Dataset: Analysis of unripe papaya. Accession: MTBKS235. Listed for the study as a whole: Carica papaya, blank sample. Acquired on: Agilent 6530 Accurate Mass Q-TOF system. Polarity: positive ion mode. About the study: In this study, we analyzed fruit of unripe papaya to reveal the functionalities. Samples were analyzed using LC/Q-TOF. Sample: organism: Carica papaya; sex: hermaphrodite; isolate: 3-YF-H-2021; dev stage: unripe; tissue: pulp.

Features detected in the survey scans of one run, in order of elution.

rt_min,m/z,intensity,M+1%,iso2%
1.76,148.116,1.7e3,-,-
1.76,224.602,1.7e3,-,-
1.76,116.070,1.8e3,-,-
1.77,180.081,2.4e3,-,-
1.77,162.075,2.3e3,-,-
1.77,304.150,2.0e3,-,-
1.78,265.111,1.5e3,-,-
1.78,466.199,1.3e3,-,-
1.78,347.121,3.9e3,19,15
1.78,224.113,2.2e3,-,-
1.78,304.146,1.9e3,-,-
1.78,509.170,1.4e3,-,-
1.78,236.903,2.5e3,24,31
1.78,385.076,2.2e3,-,-
1.78,223.023,1.9e3,-,-
1.79,356.083,2.6e3,-,-
1.79,140.010,1.6e3,-,-
1.79,227.114,3.6e3,-,-
1.79,336.841,2.2e3,-,-
1.79,394.038,1.6e3,-,-
1.79,572.746,1.6e3,-,-
1.80,352.814,3.0e3,-,-
1.80,488.785,3.0e3,26,61
1.80,394.042,1.7e3,-,-
1.80,656.707,1.5e3,-,-
1.80,404.825,2.7e3,-,-
1.80,322.863,2.5e3,-,-
1.80,352.213,1.6e3,-,-
1.80,406.828,1.4e3,-,-
1.80,502.910,1.4e3,-,-
1.80,580.998,1.4e3,-,-
1.80,190.913,1.3e3,-,-
1.80,497.042,2.0e3,-,-
1.80,670.834,1.8e3,-,-
1.80,420.948,1.3e3,-,-
1.81,418.951,2.9e3,-,-
1.81,190.910,2.1e3,-,-
1.81,231.986,1.4e3,-,-
1.81,253.027,1.8e3,-,-
1.81,862.597,1.7e3,-,-
1.81,574.745,1.3e3,-,-
1.82,334.989,3.2e3,-,-
1.82,610.716,3.0e3,-,-
1.82,444.790,1.8e3,-,-
1.82,612.715,1.8e3,-,-
1.82,864.602,1.4e3,-,-
1.82,920.559,1.3e3,-,-
1.82,374.900,3.9e3,-,-
1.82,528.752,3.3e3,-,-
1.82,1048.506,3.2e3,49,-
1.82,1132.467,2.7e3,-,-
1.82,630.685,2.7e3,-,-
1.82,798.620,2.1e3,-,-
1.82,694.675,2.1e3,-,-
1.82,882.586,2.0e3,-,-
1.82,304.062,1.6e3,-,-
1.82,1005.525,1.6e3,-,-
1.82,836.600,1.3e3,-,-
1.82,871.599,1.3e3,-,-
1.82,959.959,1.2e3,-,-
1.83,358.833,2.9e3,-,-
1.83,921.560,2.7e3,-,-
1.83,1046.503,2.5e3,-,-
1.83,837.599,2.4e3,-,-
1.83,714.650,2.4e3,-,-
1.83,1130.466,1.8e3,61,-
1.83,778.639,1.8e3,-,-
1.83,210.881,1.7e3,-,-
1.83,696.677,1.6e3,-,-
1.83,716.629,1.2e3,-,-
1.83,459.770,2.9e3,-,-
1.84,293.848,2.0e3,-,-
1.84,612.796,1.8e3,-,-
1.85,714.817,3.6e3,-,-
1.85,380.769,1.5e3,-,-
1.85,649.845,1.5e3,-,-
1.85,790.827,3.2e3,-,-
1.85,481.923,2.6e3,-,-
1.85,632.767,2.4e3,-,-
1.85,571.755,1.7e3,-,-
1.85,360.917,1.6e3,-,-
1.85,214.844,1.5e3,-,-
1.85,444.876,1.5e3,-,-
1.85,548.812,1.4e3,-,-
1.85,235.911,1.3e3,-,-
1.85,487.790,1.2e3,-,-
1.85,874.783,1.2e3,-,-
1.85,464.731,1.2e3,-,-
1.85,218.041,3.4e3,-,-
1.85,397.965,2.8e3,-,-
1.85,716.820,2.7e3,-,-
1.85,319.872,2.3e3,-,-
1.85,390.911,1.8e3,-,-
1.85,212.030,1.7e3,-,-
1.85,343.945,1.4e3,-,-
1.85,651.929,1.3e3,-,-
1.86,548.895,2.7e3,-,-
1.86,389.166,2.6e3,-,-
1.86,710.943,2.2e3,-,-
1.86,632.857,1.8e3,-,-
1.86,306.948,1.6e3,-,-
1.86,565.885,1.6e3,-,-
1.86,316.002,1.4e3,-,-
1.86,259.984,3.0e3,-,-
1.86,181.961,2.0e3,-,-
1.87,321.957,2.2e3,-,-
1.87,382.852,1.9e3,-,-
1.87,713.040,1.8e3,-,-
1.87,192.998,1.7e3,-,-
1.87,351.968,1.7e3,-,-
1.87,476.956,1.7e3,-,-
1.87,224.987,1.7e3,-,-
1.87,646.062,1.6e3,-,-
1.87,525.058,1.4e3,-,-
1.87,551.081,1.2e3,-,-
1.87,303.065,2.4e3,-,-
1.87,543.126,2.4e3,-,-
1.87,394.998,1.9e3,-,-
1.87,383.082,1.5e3,-,-
1.87,344.901,1.3e3,-,-
1.87,508.951,1.2e3,-,-
1.87,174.894,3.3e3,-,-
1.87,669.004,1.5e3,-,-
1.87,717.103,1.4e3,-,-
1.87,342.037,1.3e3,-,-
1.88,631.049,3.0e3,-,-
1.88,455.113,2.7e3,-,-
1.88,355.047,1.9e3,-,-
1.88,839.015,1.5e3,-,-
1.88,495.113,1.4e3,-,-
1.88,679.149,2.3e3,-,-
1.88,167.023,2.2e3,-,-
1.88,438.103,1.8e3,-,-
1.88,155.044,1.7e3,-,-
1.88,801.069,1.5e3,-,-
1.89,666.126,2.8e3,-,-
1.89,516.130,2.5e3,-,-
1.89,320.072,1.8e3,-,-
1.89,649.145,1.6e3,-,-
1.89,453.012,1.2e3,-,-
1.89,327.130,3.0e3,-,-
1.89,466.197,2.4e3,-,-
1.89,763.102,2.1e3,36,-
1.89,631.137,2.1e3,-,-
1.89,319.150,1.9e3,-,-
1.89,465.111,1.4e3,-,-
1.90,251.119,2.9e3,-,-
1.90,466.204,2.4e3,-,-
1.90,221.027,1.6e3,-,-
1.90,146.079,1.5e3,-,-
1.90,871.213,1.4e3,-,-
1.90,215.100,2.0e3,-,-
1.90,221.022,1.6e3,-,-
1.90,174.076,1.5e3,-,-
1.90,625.204,1.3e3,-,-
1.90,70.031,1.9e3,-,-
1.90,446.131,1.8e3,-,-
1.90,156.067,1.7e3,-,-
1.90,117.042,1.7e3,-,-
1.90,921.271,1.6e3,-,-
1.90,450.149,1.4e3,-,-
1.90,747.123,1.3e3,-,-
1.91,905.302,2.6e3,62,55
1.91,709.164,2.1e3,-,-
1.91,642.139,2.0e3,-,-
1.91,627.173,1.9e3,-,-
1.91,212.076,3.6e3,-,-
1.91,415.059,3.1e3,-,-
1.91,905.286,2.9e3,-,-
1.91,613.182,2.1e3,36,-
1.91,294.164,2.0e3,-,-
1.91,937.241,1.8e3,-,-
1.91,642.127,1.8e3,-,-
1.91,471.186,1.6e3,-,-
1.91,500.147,1.2e3,-,-
1.92,613.192,2.8e3,-,-
1.92,197.093,2.6e3,-,-
1.92,262.100,2.0e3,-,-
1.92,725.144,1.5e3,-,-
1.92,231.098,3.5e3,-,-
1.92,725.233,2.2e3,-,-
1.92,101.071,2.0e3,-,-
1.92,70.029,1.6e3,-,-
1.92,126.053,1.6e3,-,-
1.92,598.183,1.3e3,-,-
1.92,612.189,3.6e3,-,-
1.92,224.052,1.7e3,-,-
1.92,143.058,1.6e3,-,-
1.92,549.211,1.4e3,-,-
1.92,112.039,1.2e3,-,-
1.93,457.169,3.3e3,-,-
1.93,203.149,3.0e3,-,-
1.93,725.247,2.1e3,-,-
1.93,447.012,1.4e3,-,-
1.93,210.078,1.4e3,-,-
1.93,254.117,1.2e3,-,-
1.93,275.111,1.2e3,-,-
1.93,74.058,2.7e3,-,-
1.93,152.034,2.5e3,-,-
1.93,214.073,1.7e3,-,-
1.94,481.085,3.9e3,-,-
1.94,154.050,3.3e3,-,-
1.94,161.069,2.8e3,-,-
1.94,232.085,2.3e3,-,-
1.94,188.093,2.0e3,-,-
1.94,213.087,2.0e3,-,-
1.94,196.064,1.6e3,-,-
1.94,294.158,1.5e3,-,-
1.94,175.069,1.4e3,-,-
1.94,418.158,2.7e3,-,-
1.94,172.061,2.6e3,-,-
1.94,226.081,2.0e3,-,-
1.94,167.079,1.6e3,-,-
1.94,513.033,1.5e3,-,-
1.94,143.018,1.3e3,-,-
1.95,222.088,2.6e3,-,-
1.95,150.061,2.4e3,-,-
1.95,251.105,2.1e3,-,-
1.95,174.074,1.9e3,-,-
1.95,424.158,1.7e3,-,-
1.95,308.132,1.7e3,-,-
1.95,347.085,2.3e3,-,-
1.95,195.077,2.2e3,-,-
1.95,255.101,1.7e3,-,-
1.95,595.124,1.7e3,-,-
1.95,115.044,1.5e3,-,-
1.95,208.067,3.0e3,-,-
1.95,216.087,2.6e3,-,-
1.95,199.084,2.2e3,-,-
1.95,757.173,1.8e3,-,-
1.95,76.040,1.8e3,-,-
1.96,166.055,3.1e3,-,-
1.96,415.054,2.6e3,-,-
1.96,595.115,2.0e3,-,-
1.96,245.111,1.7e3,-,-
1.96,152.067,1.7e3,-,-
1.96,164.071,1.7e3,-,-
1.96,659.194,1.3e3,-,-
1.96,222.094,2.7e3,-,-
1.96,188.089,2.2e3,-,-
1.96,142.049,2.1e3,-,-
1.96,270.120,1.9e3,-,-
1.96,290.581,1.6e3,-,-
1.97,365.201,2.3e3,-,-
1.97,126.054,2.2e3,-,-
1.97,165.064,2.0e3,-,-
1.97,251.100,1.9e3,-,-
1.97,471.182,1.6e3,-,-
1.97,262.102,3.1e3,-,-
1.97,424.151,2.0e3,-,-
1.97,308.123,1.9e3,-,-
1.97,170.079,1.7e3,-,-
1.97,275.105,1.7e3,-,-
1.97,245.113,1.8e3,-,-
1.97,517.003,1.4e3,-,-
1.98,270.116,2.2e3,-,-
1.98,314.109,2.1e3,-,-
1.98,255.097,2.0e3,-,-
1.98,156.064,1.9e3,-,-
1.98,313.126,1.4e3,-,-
1.98,592.990,1.4e3,-,-
1.98,449.174,1.2e3,-,-
1.98,98.059,1.4e3,-,-
1.99,424.156,2.0e3,-,-
1.99,353.144,2.0e3,-,-
1.99,806.180,3.6e3,-,-
1.99,462.179,2.8e3,-,-
1.99,185.072,1.5e3,-,-
1.99,664.115,1.4e3,-,-
2.00,226.076,2.2e3,-,-
2.00,542.136,1.6e3,-,-
2.00,158.078,1.4e3,-,-
2.00,176.096,1.4e3,-,-
2.00,652.225,3.3e3,33,-
2.00,353.150,3.0e3,-,-
2.00,284.118,2.9e3,-,-
2.00,104.070,2.8e3,-,-
2.00,166.051,1.9e3,-,-
2.00,90.055,1.8e3,-,-
2.00,486.182,1.4e3,-,-
2.00,281.569,1.4e3,-,-
2.00,745.207,1.3e3,-,-
2.00,231.102,2.5e3,-,-
2.00,458.161,2.3e3,-,-
2.00,135.058,2.3e3,-,-
2.00,294.110,1.5e3,-,-
2.01,687.212,1.9e3,-,-
2.01,838.130,1.5e3,-,-
2.01,875.263,1.3e3,77,-
2.01,199.088,3.6e3,-,-
2.01,705.193,3.6e3,30,-
2.01,712.696,3.0e3,31,-
2.01,81.034,2.1e3,-,-
2.01,777.243,1.8e3,81,-
2.01,424.150,1.8e3,-,-
2.01,639.219,1.6e3,-,-
2.01,384.080,1.5e3,-,-
2.01,703.194,1.4e3,-,-
2.02,684.250,3.7e3,-,-
2.02,423.089,2.5e3,-,-
2.02,161.083,2.5e3,-,-
2.02,98.984,2.5e3,-,-
2.02,362.596,2.4e3,-,-
2.02,346.091,1.7e3,-,-
2.02,625.115,1.6e3,-,-
2.02,487.167,1.6e3,-,-
2.02,191.100,1.6e3,-,-
2.02,410.161,1.5e3,-,-
2.02,57.034,1.5e3,-,-
2.02,162.076,3.6e3,-,-
2.02,867.269,2.0e3,72,-
2.02,614.180,1.8e3,60,-
2.02,294.105,1.7e3,-,-
2.02,275.096,1.7e3,-,-
2.02,384.086,1.5e3,-,-
2.02,189.086,2.8e3,-,-
2.02,182.082,2.7e3,-,-
2.02,505.180,1.9e3,-,-
2.02,435.134,1.8e3,-,-
2.02,527.158,1.6e3,-,-
2.02,324.136,1.5e3,-,-
2.02,232.104,1.5e3,-,-
2.02,368.159,1.4e3,-,-
2.02,443.122,1.3e3,-,-
2.02,687.718,1.3e3,-,-
2.02,666.238,1.2e3,-,-
2.03,225.014,3.6e3,-,-
2.03,221.025,3.6e3,-,-
2.03,164.066,3.4e3,-,-
2.03,117.029,3.1e3,-,-
2.03,254.067,2.7e3,-,-
2.03,220.028,2.7e3,-,-
2.03,807.178,2.3e3,-,-
2.03,622.167,2.1e3,49,-
2.03,607.196,2.0e3,-,-
2.03,187.100,1.8e3,-,-
2.03,685.252,1.4e3,-,-
2.03,541.639,2.9e3,70,-
2.03,458.178,2.8e3,-,-
2.03,366.113,1.3e3,-,-
2.04,526.666,1.9e3,-,-
2.04,486.176,1.5e3,-,-
2.04,223.062,3.2e3,-,-
2.04,189.089,2.1e3,-,-
2.04,118.083,1.9e3,-,-
2.04,178.066,1.6e3,-,-
2.04,281.575,1.5e3,-,-
2.04,205.099,3.5e3,-,-
2.04,161.091,2.8e3,-,-
2.04,151.037,1.4e3,-,-
2.05,163.161,1.5e3,-,-
2.05,217.077,1.5e3,-,-
2.05,146.114,1.4e3,-,-
2.05,178.061,1.4e3,-,-
2.06,206.100,2.8e3,-,-
2.06,289.558,1.8e3,-,-
2.06,202.068,1.4e3,-,-
2.06,363.112,3.8e3,-,-
2.06,55.018,2.5e3,-,-
2.07,199.097,3.5e3,-,-
2.07,739.156,2.3e3,-,-
2.07,355.606,1.4e3,-,-
2.07,624.225,1.3e3,-,-
2.07,225.077,1.3e3,-,-
2.07,821.153,2.8e3,-,-
2.07,114.054,2.7e3,-,-
2.07,281.570,2.2e3,-,-
2.07,379.090,1.6e3,-,-
2.07,158.080,2.8e3,-,-
2.07,707.201,2.6e3,-,-
2.07,302.139,2.0e3,-,-
2.07,231.092,1.2e3,-,-
2.08,428.087,2.0e3,40,-
2.08,200.544,1.8e3,-,-
2.08,363.610,1.6e3,-,-
2.08,322.125,1.5e3,-,-
2.08,577.102,1.5e3,-,-
2.08,349.070,1.4e3,-,-
2.08,115.085,2.1e3,-,-
2.08,379.095,2.0e3,-,-
2.08,484.172,1.8e3,-,-
2.08,274.580,1.6e3,-,-
2.08,397.042,1.6e3,-,-
2.09,410.049,1.6e3,-,-
2.09,182.090,1.3e3,-,-
2.09,375.105,1.2e3,-,-
2.09,238.090,3.7e3,-,-
2.09,495.015,3.1e3,23,-
2.09,385.091,3.8e3,18,-
2.09,371.098,3.6e3,-,-
2.09,275.991,1.9e3,-,-
2.09,492.183,1.5e3,-,-
2.09,452.155,1.2e3,-,-
2.10,261.102,3.6e3,-,-
2.10,268.118,3.5e3,-,-
2.10,155.018,3.4e3,-,-
2.10,157.095,2.7e3,-,-
2.10,324.012,2.0e3,-,-
2.10,446.098,1.9e3,-,-
2.10,263.063,2.7e3,-,-
